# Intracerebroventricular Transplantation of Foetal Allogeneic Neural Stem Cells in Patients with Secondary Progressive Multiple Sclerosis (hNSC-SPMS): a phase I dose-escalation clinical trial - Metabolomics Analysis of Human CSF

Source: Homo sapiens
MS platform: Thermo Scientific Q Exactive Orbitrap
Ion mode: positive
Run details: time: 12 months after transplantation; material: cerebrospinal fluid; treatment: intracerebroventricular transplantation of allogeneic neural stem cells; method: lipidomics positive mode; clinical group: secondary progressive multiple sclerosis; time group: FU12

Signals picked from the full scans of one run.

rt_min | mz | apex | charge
3.70 | 644.9325 | 1.9e4 | -
3.70 | 776.9908 | 1.9e4 | -
3.70 | 430.2437 | 1.5e4 | -
3.72 | 192.1099 | 5.7e4 | -
3.72 | 968.7695 | 4.7e4 | 1
3.72 | 852.8005 | 4.7e4 | -
3.74 | 431.2430 | 1.1e5 | 1
3.74 | 880.8323 | 2.7e4 | -
3.74 | 792.9642 | 1.7e4 | -
3.74 | 528.3228 | 1.5e4 | -
3.74 | 189.0910 | 1.3e4 | -
3.77 | 937.8610 | 9.8e4 | 1
3.77 | 351.0014 | 2.6e4 | -
3.77 | 383.2218 | 2.2e4 | -
3.77 | 163.0754 | 1.2e4 | -
3.79 | 972.8989 | 6.2e4 | 1
3.79 | 142.1227 | 1.6e4 | -
3.81 | 173.0962 | 4.2e4 | -
3.81 | 467.2434 | 2.8e4 | -
3.81 | 156.1020 | 1.2e4 | -
3.83 | 473.2898 | 2.1e4 | -
3.83 | 414.1855 | 1.6e4 | -
3.83 | 248.0506 | 1.5e4 | -
3.83 | 470.2539 | 1.4e4 | -
3.83 | 647.4587 | 1.3e4 | -
3.85 | 285.2982 | 1.3e5 | -
3.85 | 660.3530 | 5.3e4 | -
3.85 | 1116.9961 | 1.9e4 | 1
3.85 | 241.1733 | 1.3e4 | -
3.87 | 437.2729 | 2.3e5 | -
3.87 | 316.3212 | 3.3e4 | -
3.87 | 312.3261 | 2.7e4 | -
3.87 | 245.1859 | 1.3e4 | -
3.87 | 1082.9617 | 1.2e4 | -
3.87 | 433.3315 | 1.1e4 | -
3.90 | 258.2703 | 1.6e4 | -
3.90 | 367.3766 | 1.5e4 | -
3.92 | 344.3524 | 1.6e4 | -
3.92 | 160.1332 | 1.3e4 | -
3.94 | 161.0960 | 3.0e4 | -
3.94 | 432.2373 | 1.3e4 | -
3.96 | 205.0038 | 4.5e4 | -
3.96 | 526.2818 | 2.5e4 | -
3.96 | 575.3200 | 2.3e4 | -
3.96 | 244.1908 | 1.8e4 | -
3.96 | 439.1882 | 1.4e4 | -
3.96 | 322.3186 | 1.1e4 | -
3.96 | 154.1228 | 1.1e4 | -
3.98 | 310.3105 | 7.6e4 | -
3.98 | 449.1489 | 1.4e4 | -
3.98 | 329.1747 | 1.4e4 | -
4.00 | 702.3996 | 3.3e4 | -
4.00 | 1285.1830 | 1.2e4 | -
4.03 | 225.2091 | 2.4e4 | -
4.03 | 340.3578 | 1.4e4 | -
4.03 | 151.0242 | 1.2e4 | -
4.03 | 184.1333 | 1.1e4 | -
4.05 | 130.1592 | 1.3e5 | -
4.05 | 378.2179 | 6.3e4 | -
4.05 | 239.2249 | 1.4e4 | -
4.05 | 285.2425 | 1.2e4 | -
4.05 | 468.2148 | 1.1e4 | -
4.05 | 195.1856 | 1.1e4 | -
4.07 | 412.1885 | 4.3e4 | -
4.07 | 227.0833 | 2.2e4 | -
4.07 | 286.3015 | 1.5e4 | -
4.07 | 522.1369 | 1.3e4 | -
4.07 | 374.2327 | 1.3e4 | -
4.09 | 436.2336 | 1.4e5 | -
4.09 | 574.3165 | 5.7e4 | -
4.09 | 661.3578 | 2.8e4 | -
4.09 | 401.1960 | 1.8e4 | -
4.09 | 421.2501 | 1.7e4 | -
4.09 | 590.4264 | 1.4e4 | -
4.09 | 372.3191 | 1.2e4 | -
4.09 | 183.1129 | 1.2e4 | -
4.09 | 634.4522 | 1.1e4 | -
4.11 | 210.1206 | 1.9e5 | -
4.11 | 394.1797 | 4.0e4 | -
4.11 | 413.2324 | 3.2e4 | -
4.11 | 643.3463 | 2.9e4 | -
4.11 | 202.1802 | 1.8e4 | -
4.11 | 716.3790 | 1.2e4 | -
4.13 | 401.2322 | 2.7e4 | -
4.13 | 387.1804 | 2.0e4 | -
4.13 | 311.3138 | 1.8e4 | -
4.13 | 594.1581 | 1.4e4 | -
4.13 | 526.1902 | 1.2e4 | -
4.16 | 468.2651 | 2.4e4 | -
4.18 | 762.4570 | 1.8e4 | -
4.20 | 479.1856 | 3.0e4 | -
4.20 | 419.2070 | 1.8e4 | -
4.22 | 399.1657 | 1.5e4 | -
4.24 | 135.0805 | 1.2e5 | -
4.24 | 449.2733 | 2.7e4 | -
4.26 | 160.0456 | 3.9e4 | -
4.26 | 430.2590 | 3.2e4 | -
4.26 | 158.1541 | 2.1e4 | -
4.26 | 454.2362 | 1.6e4 | -
4.26 | 343.2956 | 1.5e4 | -
4.26 | 344.1043 | 1.5e4 | -
4.29 | 479.3200 | 1.6e5 | 1
4.29 | 438.1416 | 2.0e4 | -
4.31 | 184.1890 | 6.3e4 | -
4.31 | 299.1642 | 5.7e4 | 1
4.31 | 263.1520 | 3.0e4 | -
4.31 | 156.1578 | 2.9e4 | -
4.33 | 526.3166 | 1.9e5 | -
4.33 | 418.2225 | 1.5e5 | -
4.33 | 141.1387 | 9.3e4 | -
4.33 | 448.2695 | 8.3e4 | -
4.33 | 220.1031 | 6.7e4 | -
4.33 | 482.4054 | 3.2e4 | -
4.33 | 204.1165 | 3.1e4 | -
4.33 | 490.3164 | 3.1e4 | -
4.33 | 238.1055 | 2.9e4 | -
4.33 | 201.0720 | 2.5e4 | -
4.33 | 472.1316 | 2.3e4 | -
4.33 | 303.0524 | 1.8e4 | -
4.33 | 479.2849 | 1.7e4 | -
4.33 | 288.2533 | 1.5e4 | -
4.33 | 237.0640 | 1.5e4 | -
4.33 | 261.1301 | 1.4e4 | -
4.33 | 556.4421 | 1.4e4 | -
4.33 | 239.2250 | 1.3e4 | -
4.33 | 520.1854 | 1.3e4 | -
4.33 | 240.0757 | 1.2e4 | -
4.35 | 720.4102 | 3.7e4 | -
4.35 | 264.1476 | 3.6e4 | -
4.35 | 420.2648 | 2.5e4 | -
4.35 | 248.0506 | 1.9e4 | -
4.35 | 517.2113 | 1.6e4 | -
4.35 | 614.4838 | 1.5e4 | -
4.35 | 297.2426 | 1.5e4 | -
4.35 | 168.0373 | 1.4e4 | -
4.35 | 241.0980 | 1.3e4 | -
4.37 | 378.1996 | 7.9e4 | -
4.37 | 437.1388 | 7.0e4 | -
4.37 | 525.1890 | 3.8e4 | -
4.37 | 470.1349 | 2.9e4 | -
4.37 | 504.2081 | 2.6e4 | -
4.37 | 468.3898 | 2.2e4 | -
4.37 | 710.9617 | 1.9e4 | -
4.37 | 475.0921 | 1.8e4 | -
4.37 | 644.9326 | 1.6e4 | -
4.37 | 461.1835 | 1.6e4 | -
4.37 | 279.1233 | 1.6e4 | -
4.37 | 419.1283 | 1.5e4 | -
4.37 | 348.0989 | 1.4e4 | -
4.39 | 252.1674 | 4.3e4 | -
4.39 | 462.2936 | 3.8e4 | -
4.39 | 184.1698 | 3.3e4 | -
4.39 | 450.2489 | 2.5e4 | -
4.39 | 323.0773 | 2.0e4 | -
4.39 | 156.1384 | 1.8e4 | -
4.39 | 224.0979 | 1.7e4 | -
4.42 | 438.2758 | 4.1e4 | -
4.42 | 203.0932 | 3.4e4 | -
4.42 | 493.2587 | 2.4e4 | -
4.42 | 527.1860 | 1.8e4 | -
4.42 | 590.4266 | 1.6e4 | -
4.42 | 279.2320 | 1.5e4 | -
4.44 | 225.1962 | 5.0e4 | -
4.44 | 463.1624 | 2.4e4 | -
4.44 | 776.9906 | 1.8e4 | -
4.44 | 452.3947 | 1.8e4 | -
4.44 | 452.1230 | 1.7e4 | -
4.44 | 131.1626 | 1.4e4 | -
4.44 | 672.2406 | 1.2e4 | -
4.46 | 420.2463 | 9.3e4 | -
4.46 | 527.3200 | 6.6e4 | -
4.46 | 419.2264 | 4.0e4 | -
4.46 | 417.1318 | 3.6e4 | -
4.46 | 248.0348 | 2.9e4 | -
4.46 | 379.1305 | 2.1e4 | -
4.46 | 220.1394 | 1.7e4 | -
4.46 | 288.0660 | 1.7e4 | -
4.46 | 153.1023 | 1.7e4 | -
4.46 | 231.0683 | 1.5e4 | -
4.48 | 290.0816 | 7.5e4 | -
4.48 | 341.1749 | 7.2e4 | -
4.48 | 477.1891 | 6.8e4 | 1
4.48 | 486.2759 | 5.0e4 | -
4.48 | 441.1757 | 4.0e4 | -
4.48 | 526.4317 | 2.6e4 | -
4.48 | 538.3167 | 2.4e4 | -
4.48 | 424.3635 | 1.8e4 | -
4.48 | 221.1345 | 1.6e4 | -
4.48 | 497.1536 | 1.6e4 | -
4.48 | 198.0801 | 1.4e4 | -
4.48 | 185.1286 | 1.4e4 | -
4.50 | 155.1543 | 2.8e5 | -
4.50 | 169.1700 | 2.3e5 | 1
4.50 | 262.1500 | 1.9e5 | -
4.50 | 461.2898 | 1.2e5 | -
4.50 | 243.1190 | 3.8e4 | -
4.50 | 433.1085 | 2.9e4 | -
4.50 | 397.1420 | 2.7e4 | -
4.50 | 257.1683 | 2.5e4 | -
4.50 | 261.1485 | 2.4e4 | -
